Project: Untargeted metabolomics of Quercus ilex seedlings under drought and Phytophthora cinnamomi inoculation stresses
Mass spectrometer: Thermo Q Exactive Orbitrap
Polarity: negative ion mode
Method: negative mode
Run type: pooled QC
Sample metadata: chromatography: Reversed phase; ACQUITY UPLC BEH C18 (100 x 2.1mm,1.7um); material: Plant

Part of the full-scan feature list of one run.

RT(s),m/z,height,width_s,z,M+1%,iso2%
27,276.954,5.1e6,3,-,-,-
27,418.894,3.3e6,3,-,-,-
27,417.892,3.2e6,3,-,-,-
27,586.905,2.6e6,2,-,-,-
27,532.874,2.2e6,2,1,39,30
27,616.898,1.5e6,3,1,51,40
27,615.900,1.4e6,2,-,-,-
27,729.880,1.1e6,2,-,-,-
27,604.881,1.1e6,2,1,42,-
27,426.918,1.0e6,2,-,-,-
27,146.961,9.7e5,4,-,-,-
27,531.872,9.6e5,2,-,-,-
27,359.945,8.5e5,3,-,-,-
27,631.878,8.3e5,2,-,-,-
27,114.988,8.3e6,2,1,3,15
27,131.984,2.4e6,3,-,-,-
27,145.942,1.5e6,3,-,-,-
27,312.903,1.3e6,3,-,-,-
27,314.900,8.9e5,2,1,26,68
27,454.927,4.3e6,1,1,44,43
27,470.903,3.9e6,1,-,-,-
27,189.931,3.1e6,4,-,-,-
27,426.931,2.4e6,2,-,-,-
27,312.951,1.4e6,1,1,24,-
27,584.883,8.7e5,2,-,-,-
27,371.899,7.7e5,1,-,-,-
28,152.978,8.7e6,1,-,-,-
28,228.963,8.6e6,1,-,-,-
28,408.933,8.4e6,1,-,-,-
28,227.966,7.0e6,1,1,15,-
28,440.882,4.6e6,1,-,-,-
28,132.923,4.2e6,1,-,-,-
28,356.922,3.9e6,1,-,-,-
28,100.933,3.8e6,1,-,-,-
28,210.992,3.3e6,1,-,-,-
28,162.983,2.8e6,1,-,-,-
28,560.882,2.4e6,1,-,-,-
28,115.921,2.3e6,1,-,-,-
28,134.988,2.1e6,1,-,-,-
28,476.920,2.1e6,2,1,33,-
28,576.856,2.0e6,1,-,-,-
28,287.085,2.0e6,1,-,-,-
28,554.862,1.7e6,1,-,-,-
28,606.876,1.6e6,1,-,-,-
28,622.850,1.5e6,1,-,-,-
28,256.955,1.1e6,1,-,-,-
28,258.917,1.0e6,1,-,-,-
28,257.919,8.7e5,1,-,-,-
28,544.909,8.3e5,1,-,-,-
28,690.838,8.1e5,1,-,-,-
28,278.979,7.7e5,1,-,-,-
28,362.941,9.2e6,1,-,-,-
28,326.901,4.8e6,2,1,15,27
28,462.876,4.0e6,1,-,-,-
28,446.902,3.8e6,1,1,20,18
28,530.863,2.4e6,1,-,-,-
28,546.837,2.3e6,1,-,-,-
28,478.850,2.2e6,1,-,-,-
28,598.851,1.7e6,1,-,-,-
28,514.889,1.6e6,1,-,-,-
28,176.962,1.4e6,2,-,-,-
28,430.928,1.4e6,1,-,-,-
28,464.873,1.1e6,1,-,-,-
28,204.957,1.1e6,2,-,-,-
28,355.072,9.7e5,1,-,-,-
28,582.877,8.6e5,1,-,-,-
28,410.863,2.5e6,1,-,-,-
28,614.825,1.7e6,1,-,-,-
28,630.799,1.2e6,1,-,-,-
28,682.812,9.5e5,1,-,-,-
28,536.884,9.5e5,1,-,-,-
28,562.811,8.9e5,1,-,-,-
28,412.860,8.8e5,1,-,-,-
28,698.786,8.6e5,1,-,-,-
28,416.883,9.9e6,1,1,6,13
28,432.857,8.3e6,1,1,6,23
28,316.947,6.5e6,2,1,6,-
28,500.844,6.4e6,1,-,-,-
28,296.882,5.8e6,1,-,-,-
28,241.092,5.6e6,2,1,11,-
28,484.870,5.5e6,2,-,-,-
28,400.909,5.4e6,2,-,-,-
28,516.818,4.7e6,1,-,-,-
28,568.831,3.7e6,1,1,9,25
28,584.805,3.6e6,1,-,-,-
28,448.831,3.5e6,1,-,-,-
28,212.921,3.2e6,1,-,-,-
28,257.066,3.0e6,2,-,-,-
28,552.858,2.6e6,1,-,-,-
28,652.793,2.5e6,1,-,-,-
28,468.896,2.5e6,2,-,-,-
28,380.843,2.4e6,1,-,-,-
28,636.819,2.1e6,1,-,-,-
28,325.053,1.9e6,2,-,-,-
28,668.767,1.9e6,1,-,-,-
28,600.779,1.8e6,1,-,-,-
28,384.935,1.7e6,1,-,-,-
28,532.792,1.6e6,1,-,-,-
28,502.843,1.4e6,1,-,-,-
28,232.987,1.4e6,2,-,-,-
28,309.079,1.3e6,2,-,-,-
28,298.880,1.3e6,1,-,-,-
28,620.845,1.2e6,1,-,-,-
28,393.040,1.2e6,1,-,-,-
28,518.816,1.2e6,1,-,-,-
28,409.014,1.1e6,1,-,-,-
28,586.804,1.0e6,1,-,-,-
28,486.868,9.4e5,1,-,-,-
28,477.002,8.7e5,1,-,-,-
29,194.103,3.4e6,1,-,-,-
29,270.891,1.7e6,1,-,-,-
29,154.062,3.7e6,2,-,-,-
29,232.944,1.6e6,1,-,-,-
29,270.900,1.4e6,1,-,-,-
29,254.917,1.0e6,1,-,-,-
29,254.926,8.3e5,1,-,-,-
29,101.024,9.8e6,1,-,-,-
29,102.957,8.5e6,1,-,-,-
29,325.125,5.9e6,1,-,-,-
29,118.931,3.3e6,1,-,-,-
29,114.019,3.0e6,1,-,-,-
29,269.087,1.4e6,4,-,-,-
29,250.995,1.4e6,1,-,-,-
30,154.928,7.9e6,1,-,-,-
30,305.064,7.7e6,1,-,-,-
30,92.928,6.4e6,2,-,-,-
30,116.928,5.3e6,2,-,-,-
30,108.902,3.8e6,1,-,-,-
30,170.902,3.6e6,1,-,-,-
30,156.925,2.5e6,2,-,-,-
30,307.061,2.3e6,1,-,-,-
30,232.902,1.7e6,2,-,-,-
30,229.023,1.6e6,2,-,-,-
30,220.082,1.3e6,2,-,-,-
30,98.956,6.2e6,1,-,-,-
30,78.959,5.3e6,2,-,-,-
30,128.035,4.8e6,1,-,-,-
30,217.018,4.5e6,1,-,-,-
30,326.108,2.7e6,1,-,-,-
30,102.056,2.1e6,1,-,-,-
30,180.921,2.1e6,2,-,-,-
30,247.058,2.1e6,2,-,-,-
30,132.946,1.9e6,2,-,-,-
30,257.811,1.7e6,1,-,-,-
30,214.596,1.5e6,1,-,-,-
30,80.975,1.4e6,2,-,-,-
30,213.555,1.3e6,1,-,-,-
30,244.023,1.2e6,1,-,-,-
30,266.088,1.0e6,1,-,-,-
30,195.811,9.1e6,2,-,-,-
30,218.067,6.8e6,2,-,-,-
30,331.088,6.1e6,1,-,-,-
30,160.842,5.3e6,1,-,-,-
30,253.056,5.2e6,2,-,-,-
30,199.805,5.1e6,2,-,-,-
30,162.839,4.7e6,1,-,-,-
30,337.054,4.4e6,2,-,-,-
30,261.038,4.1e6,2,-,-,-
30,187.036,3.8e6,4,-,-,-
30,213.545,3.3e6,1,-,-,-
30,216.534,3.2e6,2,-,-,-
30,359.119,2.7e6,2,-,-,-
30,539.138,2.5e6,2,-,-,-
30,243.027,2.4e6,2,-,-,-
30,491.161,2.4e6,1,-,-,-
30,259.022,2.4e6,2,-,-,-
30,262.986,2.3e6,1,-,-,-
30,333.059,2.2e6,2,-,-,-
30,373.098,2.2e6,1,-,-,-
30,294.083,2.1e6,1,-,-,-
30,176.056,2.1e6,2,-,-,-
30,273.038,1.9e6,1,-,-,-
30,190.072,1.9e6,2,-,-,-
30,601.135,1.5e6,2,-,-,-
30,559.043,1.3e6,1,-,-,-
30,451.017,9.6e5,1,-,-,-
30,473.163,8.6e5,2,-,-,-
31,213.017,7.6e6,1,-,-,-
31,317.054,6.2e6,2,-,-,-
31,263.017,6.0e6,2,-,-,-
31,338.077,5.7e6,1,-,-,-
31,271.049,5.4e6,2,-,-,-
31,355.087,5.1e6,2,-,-,-
31,151.061,4.2e6,4,-,-,-
31,351.110,3.8e6,1,-,-,-
31,507.156,3.7e6,2,-,-,-
31,308.098,3.5e6,1,-,-,-
31,181.060,3.4e6,6,-,-,-
31,283.049,3.3e6,2,-,-,-
31,375.114,2.9e6,1,-,-,-
31,303.921,2.9e6,1,-,-,-
31,260.980,2.6e6,1,-,-,-
31,258.982,2.6e6,1,-,-,-
31,103.004,2.6e6,2,-,-,-
31,164.040,2.5e6,1,-,-,-
31,403.109,2.3e6,1,-,-,-
31,331.079,2.1e6,2,-,-,-
31,471.135,2.1e6,2,-,-,-
31,283.067,1.8e6,2,-,-,-
31,170.977,1.8e6,2,-,-,-
31,259.013,1.6e6,2,-,-,-
31,325.114,1.5e6,2,-,-,-
31,243.017,1.5e6,2,-,-,-
31,423.080,8.8e6,1,-,-,-
31,395.099,8.7e6,1,-,-,-
31,347.075,8.5e6,1,-,-,-
31,535.151,8.2e6,1,-,-,-
31,447.135,8.0e6,1,-,-,-
31,360.033,6.4e6,1,-,-,-
31,297.082,5.9e6,1,-,-,-
31,323.079,5.4e6,1,-,-,-
31,409.077,5.1e6,1,-,-,-
31,226.057,4.5e6,1,-,-,-
31,335.029,3.5e6,1,-,-,-
31,138.971,3.4e6,2,-,-,-
31,307.034,3.3e6,2,-,-,-
31,196.976,3.1e6,2,-,-,-
31,477.146,3.0e6,1,-,-,-
31,94.981,2.8e6,2,-,-,-
31,197.066,2.8e6,3,-,-,-
31,99.008,2.7e6,2,-,-,-
31,189.040,2.3e6,6,-,-,-
31,563.182,2.1e6,1,-,-,-
31,73.029,2.1e6,3,-,-,-
31,158.046,2.1e6,1,-,-,-
31,278.981,2.0e6,2,-,-,-
31,393.083,1.8e6,3,-,-,-
31,95.014,1.4e6,2,-,-,-
31,407.099,1.2e6,3,-,-,-
31,155.012,1.2e6,2,-,-,-
31,189.811,7.5e6,1,-,-,-
31,503.161,7.2e6,1,-,-,-
31,85.029,7.1e6,3,-,-,-
31,454.120,6.8e6,2,1,20,-
31,287.044,5.3e6,1,-,-,-
31,505.177,4.4e6,1,-,-,-
31,149.009,4.1e6,2,-,-,-
31,334.082,4.0e6,2,-,-,-
31,360.024,3.5e6,1,-,-,-
31,409.064,2.9e6,1,-,-,-
31,475.167,2.7e6,1,-,-,-
31,399.114,2.7e6,2,-,-,-
31,229.030,2.5e6,3,-,-,-
31,362.114,2.2e6,1,-,-,-
31,451.087,2.2e6,2,-,-,-
31,413.129,1.8e6,2,-,-,-
31,695.224,1.7e6,1,-,-,-
31,421.078,1.7e6,2,-,-,-
31,270.982,1.3e6,2,-,-,-
31,403.134,1.1e6,2,-,-,-
31,97.959,1.1e6,6,-,-,-
31,210.505,7.7e5,5,-,-,-
32,152.986,9.7e6,2,-,-,-
32,355.124,7.9e6,4,1,21,-
32,369.103,6.8e6,3,-,-,-
32,227.032,6.2e6,3,-,-,-
32,605.193,2.8e6,2,-,-,-
32,219.014,1.7e6,7,-,-,-
32,127.040,1.3e6,4,-,-,-
32,109.029,1.3e6,6,-,-,-
32,397.098,9.5e6,2,1,15,-
32,110.976,6.4e6,2,-,-,-
32,84.951,5.6e6,2,-,-,-
32,192.311,4.7e6,1,-,-,-
32,379.598,1.9e6,2,-,-,-
32,415.109,1.6e6,4,-,-,-
32,233.030,1.2e6,2,-,-,-
32,422.098,1.2e6,3,-,-,-
32,194.996,1.0e6,3,-,-,-
32,147.030,8.9e6,7,1,8,-
32,409.115,8.8e6,3,1,22,20
32,163.025,7.5e6,3,-,-,-
32,305.068,6.8e6,2,1,15,19
32,295.067,5.5e6,2,-,-,-
32,489.182,3.6e6,3,1,28,-
32,331.067,3.4e6,3,-,-,-
32,405.084,3.2e6,2,-,-,-
32,246.007,3.0e6,2,-,-,-
32,174.040,3.0e6,2,-,-,-
32,192.316,2.5e6,2,-,-,-
32,408.119,2.5e6,2,-,-,-
32,473.151,2.3e6,3,-,-,-
32,209.013,2.1e6,3,-,-,-
32,335.115,2.0e6,2,-,-,-
32,263.041,1.6e6,2,-,-,-
32,523.130,1.5e6,2,-,-,-
32,311.098,1.4e6,3,-,-,-
32,166.018,1.3e6,2,-,-,-
32,190.690,1.2e6,4,-,-,-
32,239.022,9.7e5,3,-,-,-
32,136.991,9.6e5,4,-,-,-
32,259.057,9.5e5,3,-,-,-
32,404.088,9.3e5,1,-,-,-
32,195.032,8.0e5,2,-,-,-
33,165.077,6.2e6,4,-,-,-
33,341.108,6.2e6,6,-,-,-
33,189.812,4.9e6,3,-,-,-
33,513.145,4.0e6,5,1,27,-
33,211.082,3.3e6,3,-,-,-
33,232.046,2.8e6,3,-,-,-
33,235.046,2.2e6,5,-,-,-
33,343.066,1.8e6,2,-,-,-
33,304.072,1.8e6,2,-,-,-
33,251.041,1.7e6,4,-,-,-
33,190.035,1.4e6,3,-,-,-
33,169.984,9.1e5,3,-,-,-
33,355.030,5.7e6,2,1,17,-
33,193.071,4.6e6,3,-,-,-
33,181.072,4.6e6,9,-,-,-
33,647.203,3.6e6,3,1,27,-
33,189.004,3.5e6,3,-,-,-
33,348.098,3.4e6,3,-,-,-
33,75.009,3.4e6,4,-,-,-
33,783.068,3.2e6,3,1,44,-
33,99.009,2.8e6,6,-,-,-
33,202.035,2.7e6,3,-,-,-
33,175.025,2.2e6,4,-,-,-
33,579.029,1.9e6,4,-,-,-
33,134.047,1.8e6,2,-,-,-
33,72.993,1.5e6,7,-,-,-
33,265.056,1.4e6,4,-,-,-
33,429.033,1.4e6,4,-,-,-
33,144.030,1.3e6,4,-,-,-
33,365.071,1.1e6,4,-,-,-
33,145.014,9.0e5,7,-,-,-
33,865.198,8.4e5,2,-,-,-
33,698.094,8.1e5,3,-,-,-
33,321.063,6.4e6,6,-,-,-
33,170.993,3.9e6,4,-,-,-
33,192.311,3.2e6,2,-,-,-
33,127.003,3.0e6,5,-,-,-
33,686.064,2.9e6,2,2,87,-
33,117.019,2.8e6,5,-,-,-
33,161.009,2.2e6,5,-,-,-
33,602.062,2.2e6,2,2,87,-
33,320.067,1.9e6,2,-,-,-
33,277.053,1.8e6,6,-,-,-
33,645.187,1.7e6,3,-,-,-
33,395.086,1.4e6,4,-,-,-
33,441.033,1.3e6,5,-,-,-
33,179.064,1.1e6,3,-,-,-
33,247.027,1.0e6,4,-,-,-
33,157.014,9.0e5,6,-,-,-
34,134.894,4.9e6,4,-,-,-
34,153.019,3.4e6,89,-,-,-
34,139.003,2.5e6,7,-,-,-
34,154.998,1.4e6,4,-,-,-
34,255.072,1.4e6,5,-,-,-
34,191.424,1.3e6,4,-,-,-
34,133.743,1.1e6,2,-,-,-
34,222.978,9.5e5,5,-,-,-
34,181.017,8.8e5,4,-,-,-
34,303.002,2.9e6,4,-,-,-
34,141.019,1.8e6,11,-,-,-
34,98.964,1.7e6,4,-,-,-
34,497.130,1.6e6,3,-,-,-
34,327.035,1.5e6,2,-,-,-
34,633.072,1.4e6,4,-,-,-
34,303.012,1.2e6,5,-,-,-
34,192.320,1.1e6,3,-,-,-
34,179.048,1.0e6,3,-,-,-
34,367.124,8.3e5,3,-,-,-
34,300.987,7.7e5,3,-,-,-
34,98.956,8.1e6,6,-,-,-
34,152.986,4.4e6,2,-,-,-
34,443.140,2.9e6,3,-,-,-
34,321.013,2.5e6,3,-,-,-
34,318.997,9.5e5,3,-,-,-
34,192.276,8.2e5,3,-,-,-
34,691.099,7.9e5,3,-,-,-
34,135.895,7.7e5,3,-,-,-
34,448.031,4.0e6,2,1,39,-
34,405.101,3.9e6,3,1,23,-
34,217.035,3.2e6,4,-,-,-
34,436.030,2.0e6,3,-,-,-
34,216.051,1.5e6,3,-,-,-
34,593.129,1.4e6,4,-,-,-
34,188.056,1.4e6,4,-,-,-
34,192.306,1.0e6,2,-,-,-
34,379.055,8.4e5,3,-,-,-
35,390.073,5.4e6,5,-,-,-
35,103.004,2.2e6,8,-,-,-
35,403.033,1.9e6,4,-,-,-
35,133.743,1.2e6,5,-,-,-
35,349.044,1.0e6,3,-,-,-
35,342.112,8.0e5,7,-,-,-
35,290.981,9.5e6,5,1,10,-
35,392.072,3.3e6,4,-,-,-
35,419.048,2.9e6,5,-,-,-
35,112.981,1.5e6,3,-,-,-
35,224.926,1.3e6,3,-,-,-
35,439.088,7.9e5,3,-,-,-
35,311.005,3.8e6,3,-,-,-
35,290.056,1.1e6,5,-,-,-
35,405.065,8.3e5,2,-,-,-
35,745.172,7.7e5,3,-,-,-
36,91.004,5.8e6,3,-,-,-
36,133.009,4.5e6,5,-,-,-
36,194.937,3.8e6,4,-,-,-
36,100.933,3.0e6,12,-,-,-
